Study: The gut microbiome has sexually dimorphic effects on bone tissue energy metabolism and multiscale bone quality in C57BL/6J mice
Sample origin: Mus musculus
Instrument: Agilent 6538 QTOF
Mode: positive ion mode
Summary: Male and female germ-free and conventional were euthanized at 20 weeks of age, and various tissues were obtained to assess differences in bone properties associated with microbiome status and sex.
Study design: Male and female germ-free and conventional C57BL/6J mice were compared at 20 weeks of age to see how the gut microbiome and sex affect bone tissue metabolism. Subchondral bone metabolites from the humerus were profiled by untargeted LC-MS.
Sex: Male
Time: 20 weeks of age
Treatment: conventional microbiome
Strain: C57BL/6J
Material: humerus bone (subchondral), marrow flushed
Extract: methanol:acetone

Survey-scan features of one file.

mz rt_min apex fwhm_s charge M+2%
137.962 4.95 5.4e3 22 - -
122.080 4.95 4.2e3 18 - -
138.150 4.95 3.8e3 76 - -
124.477 4.95 2.8e3 15 - -
124.384 4.98 3.6e3 12 - -
124.493 4.98 2.7e3 12 - -
153.116 5.00 2.3e3 10 - -
124.241 5.02 6.2e3 11 - -
256.812 5.02 4.4e3 11 - -
453.157 5.02 3.5e3 14 - -
114.088 5.02 2.9e3 63 - -
124.474 5.02 2.9e3 16 - -
281.839 5.02 2.3e3 57 - -
122.160 5.02 1.8e3 16 - -
486.616 5.04 6.6e3 8 - -
124.629 5.04 1.9e3 16 - -
136.057 5.04 1.9e3 7 - -
137.958 5.07 4.6e3 10 - -
713.474 5.07 3.3e3 5 - -
198.125 5.07 2.7e3 34 - -
734.406 5.09 4.3e3 7 2 -
724.441 5.09 3.3e3 7 - -
164.925 5.09 3.2e3 56 - -
856.534 5.11 5.8e3 8 1 -
124.299 5.11 4.5e3 20 - -
742.430 5.11 2.6e3 8 2 -
151.126 5.11 2.3e3 19 - -
254.816 5.13 3.5e3 14 - -
165.985 5.13 2.7e3 19 - -
106.062 5.13 2.5e3 42 - -
124.559 5.13 2.0e3 14 - -
371.320 5.16 5.0e3 7 - -
268.257 5.16 2.0e3 5 - -
138.048 5.18 5.7e3 8 - -
176.002 5.18 4.1e3 10 - -
194.112 5.18 3.2e3 10 - -
154.021 5.18 2.9e3 5 - -
393.302 5.18 2.0e3 7 - -
768.535 5.20 1.6e3 7 - -
226.173 5.22 2.4e3 7 - -
858.514 5.22 2.1e3 19 - -
365.273 5.25 5.5e3 7 - -
240.230 5.25 4.5e3 10 - -
254.821 5.25 4.1e3 37 - -
554.282 5.25 3.5e3 11 - -
198.860 5.25 2.7e3 29 - -
530.279 5.27 4.6e3 12 - -
138.052 5.27 4.4e3 8 - -
812.523 5.27 3.2e3 11 - -
126.089 5.29 6.3e3 82 - -
836.530 5.29 5.8e3 18 1 -
751.984 5.29 5.2e3 10 2 -
124.528 5.32 1.9e3 7 - -
808.503 5.32 1.6e3 16 - -
124.640 5.32 1.2e3 8 - -
461.778 5.34 3.3e3 5 - -
258.812 5.34 3.0e3 53 - -
198.121 5.34 2.5e3 16 - -
272.787 5.34 1.7e3 8 - -
872.532 5.36 3.5e3 7 - -
893.462 5.36 3.4e3 8 - -
900.562 5.36 3.2e3 5 - -
439.243 5.36 3.0e3 7 - -
812.533 5.38 2.7e3 19 - -
788.534 5.41 2.0e3 8 - -
197.979 5.41 1.7e3 15 - -
226.173 5.43 1.7e3 15 - -
122.903 5.45 5.7e3 79 - -
475.321 5.45 4.2e3 11 - -
100.074 5.45 2.2e3 18 - -
453.335 5.45 1.5e3 7 - -
515.969 5.47 7.1e3 7 3 -
759.978 5.47 5.4e3 7 2 -
770.445 5.47 4.3e3 7 2 -
130.048 5.50 6.6e3 30 - -
177.019 5.50 3.9e3 23 - -
141.933 5.50 3.1e3 59 - -
138.904 5.50 2.5e3 31 - -
196.860 5.52 2.7e3 57 - -
124.443 5.52 2.3e3 10 - -
466.326 5.54 4.5e3 5 - -
207.010 5.54 3.6e3 20 - -
102.053 5.54 2.0e3 18 - -
788.524 5.54 1.7e3 8 - -
464.308 5.57 5.5e3 10 - -
124.470 5.57 2.1e3 15 - -
124.901 5.57 1.6e3 16 - -
480.239 5.59 7.1e3 10 - -
469.772 5.59 6.4e3 7 - -
460.270 5.59 6.1e3 16 - -
483.790 5.59 4.9e3 7 - -
198.121 5.59 2.5e3 11 - -
361.269 5.59 2.2e3 8 - -
570.247 5.61 5.8e3 12 - -
385.267 5.61 5.7e3 12 - -
461.270 5.61 4.4e3 10 - -
549.274 5.61 4.2e3 14 - -
137.917 5.61 3.4e3 44 - -
530.319 5.61 2.5e3 5 - -
524.265 5.63 5.0e3 14 - -
256.818 5.63 4.8e3 52 - -
107.070 5.63 2.4e3 18 - -
124.528 5.63 1.8e3 11 - -
530.639 5.66 6.0e3 7 3 -
124.183 5.68 6.8e3 11 - -
254.816 5.68 3.8e3 16 - -
500.267 5.70 3.3e3 12 - -
124.357 5.70 3.1e3 12 - -
124.477 5.70 2.3e3 33 - -
116.102 5.70 2.1e3 5 - -
198.855 5.72 2.5e3 8 - -
124.901 5.72 2.3e3 14 - -
124.210 5.75 5.2e3 52 - -
305.148 5.75 2.4e3 14 - -
476.269 5.77 5.4e3 10 - -
124.384 5.77 2.9e3 12 - -
887.549 5.77 2.5e3 10 - -
931.516 5.77 2.2e3 14 - -
909.534 5.79 7.2e3 18 1 -
627.526 5.79 5.1e3 16 1 -
124.222 5.79 4.9e3 10 - -
124.412 5.82 2.9e3 18 - -
933.532 5.82 2.0e3 8 - -
125.154 5.82 1.7e3 29 - -
124.582 5.82 1.5e3 7 - -
491.786 5.84 6.6e3 8 2 -
449.138 5.84 6.6e3 8 - -
502.253 5.84 5.5e3 5 2 -
124.268 5.84 4.5e3 22 - -
965.539 5.84 3.8e3 7 1 -
124.431 5.84 3.0e3 11 - -
506.306 5.84 2.7e3 5 - -
192.097 5.84 1.7e3 5 - -
495.262 5.86 6.9e3 12 - -
493.105 5.86 3.8e3 14 - -
112.891 5.86 2.8e3 7 - -
471.122 5.88 6.3e3 14 - -
900.537 5.88 4.7e3 7 1 -
806.477 5.88 4.7e3 8 - -
114.955 5.88 3.3e3 22 - -
876.537 5.93 2.9e3 5 - -
506.353 6.00 7.1e3 11 - -
502.323 6.00 5.4e3 14 - -
818.591 6.00 5.4e3 8 - -
910.499 6.00 3.8e3 7 - -
844.516 6.02 6.3e3 8 - -
432.245 6.02 5.9e3 7 - -
913.514 6.02 5.6e3 8 1 -
816.573 6.02 5.1e3 7 - -
898.451 6.02 4.6e3 8 - -
908.485 6.02 3.8e3 5 - -
139.104 6.06 6.7e3 49 - -
790.557 6.06 6.6e3 7 1 -
862.498 6.06 4.6e3 8 - -
504.336 6.09 4.9e3 15 - -
772.609 6.11 5.2e3 5 - -
407.744 6.13 5.7e3 5 - -
406.740 6.13 3.7e3 5 - -
840.507 6.13 3.3e3 5 - -
865.514 6.13 3.0e3 5 - -
139.100 6.16 6.8e3 12 - -
766.560 6.16 6.2e3 7 - -
137.917 6.16 3.2e3 16 - -
104.954 6.18 3.5e3 18 - -
261.128 6.20 5.0e3 272 - -
123.154 6.20 2.6e3 46 - -
122.141 6.22 2.1e3 41 - -
167.152 6.25 3.0e3 49 - -
198.125 6.27 2.3e3 16 - -
139.117 6.31 3.8e3 53 - -
305.148 6.34 2.2e3 10 - -
113.068 6.34 1.8e3 18 - -
174.952 6.34 1.5e3 25 - -
113.935 6.36 5.8e3 97 - -
217.103 6.36 5.0e3 35 - -
124.202 6.36 2.9e3 16 - -
139.984 6.36 2.7e3 35 - -
453.164 6.36 2.2e3 14 - -
107.070 6.38 1.8e3 8 - -
159.073 6.38 1.8e3 25 - -
116.102 6.41 2.0e3 15 - -
589.339 6.43 4.3e3 7 3 -
526.306 6.43 3.1e3 20 - -
226.152 6.43 2.9e3 41 - -
161.101 6.43 1.5e3 12 - -
164.139 6.43 1.2e3 10 - -
104.951 6.45 3.4e3 18 - -
143.953 6.45 1.8e3 14 - -
100.998 6.45 1.6e3 35 - -
127.959 6.45 1.6e3 18 - -
1259.931 6.47 1.3e3 16 - -
568.289 6.50 5.3e3 7 2 -
453.157 6.50 2.0e3 23 - -
120.968 6.54 3.3e3 20 - -
305.148 6.54 2.1e3 14 - -
124.419 6.54 1.6e3 10 - -
128.960 6.56 4.9e3 116 - -
124.191 6.56 2.7e3 11 - -
114.088 6.56 1.6e3 22 - -
141.933 6.59 3.8e3 123 - -
138.965 6.59 2.4e3 15 - -
120.078 6.59 2.2e3 34 - -
124.307 6.59 2.1e3 11 - -
136.057 6.59 1.6e3 20 - -
174.143 6.61 1.9e3 26 - -
149.935 6.61 1.9e3 14 - -
129.929 6.61 1.8e3 22 - -
125.010 6.61 1.1e3 14 - -
124.446 6.63 1.5e3 10 - -
210.013 6.66 3.6e3 25 - -
149.021 6.66 2.4e3 22 - -
216.918 6.66 1.7e3 11 - -
725.546 6.70 3.4e3 5 - -
161.101 6.70 2.2e3 8 - -
124.284 6.70 2.1e3 11 - -
305.154 6.70 2.0e3 14 - -
137.917 6.70 2.0e3 8 - -
158.959 6.70 2.0e3 26 - -
308.096 6.72 5.3e3 7 - -
590.302 6.72 3.7e3 5 - -
198.121 6.72 3.1e3 23 - -
102.053 6.72 3.0e3 26 - -
147.087 6.75 7.0e3 247 - -
110.005 6.75 5.5e3 53 - -
126.997 6.75 4.3e3 34 - -
619.026 6.75 2.0e3 7 - -
129.933 6.75 1.9e3 15 - -
104.954 6.77 2.9e3 23 - -
125.964 6.77 2.7e3 44 - -
104.951 6.79 3.2e3 16 - -
331.996 6.79 2.4e3 12 - -
141.978 6.79 1.6e3 22 - -
124.377 6.79 1.6e3 8 - -
109.987 6.81 2.0e3 20 - -
124.311 6.81 1.7e3 7 - -
110.067 6.81 1.6e3 15 - -
132.928 6.84 2.0e3 40 - -
115.960 6.86 6.6e3 80 - -
139.100 6.86 3.9e3 26 - -
246.857 6.86 2.1e3 15 - -
480.338 6.88 6.0e3 5 - -
116.947 6.88 3.7e3 84 - -
311.628 6.90 6.1e3 11 - -
531.240 6.90 3.4e3 8 - -
652.281 6.90 2.9e3 7 - -
601.850 6.93 5.9e3 5 - -
675.290 6.93 2.7e3 8 - -
548.362 6.95 4.5e3 7 - -
612.312 6.95 4.2e3 7 - -
622.249 6.95 3.2e3 7 - -
291.644 6.97 5.1e3 8 - -
237.987 6.97 3.7e3 15 - -
305.148 6.97 2.3e3 15 - -
124.191 6.97 2.0e3 20 - -
314.027 7.02 6.8e3 14 - -
296.050 7.02 4.6e3 7 - -
112.987 7.02 4.2e3 12 - -
162.943 7.02 4.1e3 19 - -
143.991 7.02 3.9e3 14 - -
124.994 7.02 2.8e3 18 - -
198.121 7.02 2.6e3 27 - -
193.996 7.02 2.4e3 8 - -
596.257 7.04 5.7e3 7 - -
459.241 7.04 4.6e3 5 - -
316.021 7.04 4.2e3 18 - -
295.188 7.04 3.6e3 14 - -
478.320 7.04 3.3e3 5 - -
133.964 7.04 2.7e3 90 - -
510.383 7.09 6.0e3 5 - -
175.118 7.09 3.5e3 49 - -
117.957 7.09 2.7e3 120 - -
273.661 7.11 5.2e3 5 - -
124.160 7.11 3.2e3 83 - -
160.947 7.11 2.9e3 132 - -
425.224 7.13 4.4e3 5 - -
623.864 7.13 4.4e3 7 - -
468.303 7.13 4.0e3 5 - -
130.155 7.13 2.8e3 71 - -
634.331 7.13 2.3e3 7 - -
116.970 7.15 2.8e3 75 - -
124.237 7.15 1.7e3 12 - -
504.336 7.18 7.4e3 7 - -
220.100 7.18 4.1e3 26 - -
123.154 7.18 2.2e3 192 - -
149.935 7.20 3.3e3 59 - -
105.940 7.20 2.2e3 7 - -
122.141 7.20 1.6e3 82 - -
141.953 7.22 6.5e3 202 - -
124.346 7.22 1.3e3 11 - -
137.958 7.25 6.7e3 14 - -
220.860 7.25 4.1e3 18 - -
178.884 7.27 4.0e3 68 - -
125.964 7.27 1.9e3 11 - -
221.874 7.29 3.4e3 46 - -
144.923 7.29 3.2e3 52 - -
234.880 7.29 2.9e3 18 - -
132.928 7.29 1.9e3 16 - -
334.841 7.29 1.8e3 26 - -
256.902 7.31 3.0e3 68 - -
160.982 7.34 5.0e3 106 - -
437.183 7.34 2.2e3 8 - -
162.939 7.34 1.9e3 14 - -
140.915 7.36 4.5e3 65 - -
246.857 7.36 3.4e3 113 - -
102.937 7.36 2.8e3 123 - -
101.990 7.36 2.5e3 257 - -
123.007 7.36 2.4e3 202 - -
124.183 7.36 1.9e3 8 - -
214.136 7.36 1.8e3 14 - -
226.948 7.36 1.5e3 10 - -
231.900 7.38 6.4e3 11 - -
232.886 7.38 3.1e3 67 - -
115.956 7.40 6.7e3 114 - -
111.962 7.40 1.9e3 8 - -
112.976 7.40 1.6e3 14 - -
124.326 7.40 1.3e3 15 - -
120.078 7.43 2.1e3 22 - -
192.908 7.43 2.0e3 12 - -
197.891 7.45 2.7e3 14 - -
220.932 7.45 2.5e3 12 - -
305.154 7.45 2.3e3 27 - -
184.883 7.45 2.0e3 12 - -
282.902 7.45 1.7e3 10 - -
138.961 7.47 2.1e3 11 - -
318.871 7.50 3.9e3 53 - -
236.830 7.50 1.6e3 14 - -
454.572 7.52 6.8e3 7 3 -
102.123 7.52 6.6e3 11 - -
124.318 7.52 1.6e3 26 - -
1259.929 7.52 1.2e3 12 - -
231.905 7.54 7.2e3 94 - -
217.103 7.54 3.9e3 22 - -
292.869 7.54 3.0e3 25 - -
124.349 7.54 1.2e3 11 - -
142.974 7.56 6.4e3 84 - -
121.086 7.56 2.5e3 80 - -
131.959 7.56 2.4e3 53 - -
122.903 7.56 2.4e3 35 - -
226.948 7.56 1.7e3 19 - -
217.097 7.59 4.1e3 41 - -
150.933 7.59 2.2e3 15 - -
143.991 7.61 6.5e3 18 - -
158.946 7.61 2.0e3 30 - -
107.947 7.63 7.3e3 173 - -
120.964 7.63 6.2e3 83 - -
128.948 7.63 3.1e3 15 - -
174.143 7.63 2.5e3 68 - -
162.939 7.63 2.3e3 31 - -
295.147 7.63 1.9e3 22 - -
125.964 7.63 1.9e3 12 - -
162.916 7.65 7.4e3 98 - -
205.905 7.65 5.0e3 119 - -
111.965 7.65 1.8e3 10 - -
105.940 7.68 3.0e3 23 - -
194.932 7.68 2.0e3 42 - -
130.084 7.68 1.9e3 45 - -
130.998 7.70 1.7e3 19 - -
692.378 7.72 6.0e3 7 2 -
197.886 7.72 2.7e3 16 - -
182.958 7.72 2.0e3 15 - -
124.183 7.72 1.8e3 31 - -
201.883 7.74 3.9e3 99 - -
220.854 7.74 3.3e3 19 - -
161.977 7.74 1.9e3 53 - -
266.874 7.74 1.7e3 16 - -
141.978 7.74 1.5e3 19 - -
124.260 7.74 1.4e3 22 - -
125.984 7.77 4.6e3 82 - -
124.276 7.77 1.6e3 20 - -
113.935 7.79 4.4e3 71 - -
109.987 7.79 2.9e3 207 - -
220.932 7.79 2.3e3 18 - -
143.995 7.81 5.7e3 79 - -
118.926 7.81 5.6e3 56 - -
241.125 7.81 2.5e3 45 - -
139.104 7.84 3.2e3 20 - -
172.856 7.84 2.7e3 35 - -
334.841 7.84 2.7e3 29 - -
124.175 7.84 1.9e3 22 - -
109.073 7.86 4.3e3 35 - -
197.891 7.86 2.8e3 22 - -
125.960 7.88 2.1e3 19 - -
124.287 7.88 1.5e3 27 - -
483.927 7.90 7.3e3 10 3 -
118.915 7.90 5.9e3 18 - -
220.860 7.90 3.0e3 61 - -
714.394 7.93 4.7e3 7 - -
179.904 7.93 1.8e3 14 - -
437.183 7.93 1.2e3 10 - -
158.959 7.95 1.7e3 15 - -
149.935 7.97 2.1e3 63 - -
124.237 7.97 1.5e3 33 - -
124.311 7.97 1.2e3 7 - -
115.960 7.99 5.4e3 15 - -
156.074 7.99 2.6e3 49 - -
272.873 7.99 2.1e3 54 - -
112.976 7.99 1.8e3 14 - -
112.939 8.02 1.6e3 10 - -
102.007 8.02 1.2e3 27 - -
288.918 8.04 3.1e3 113 - -
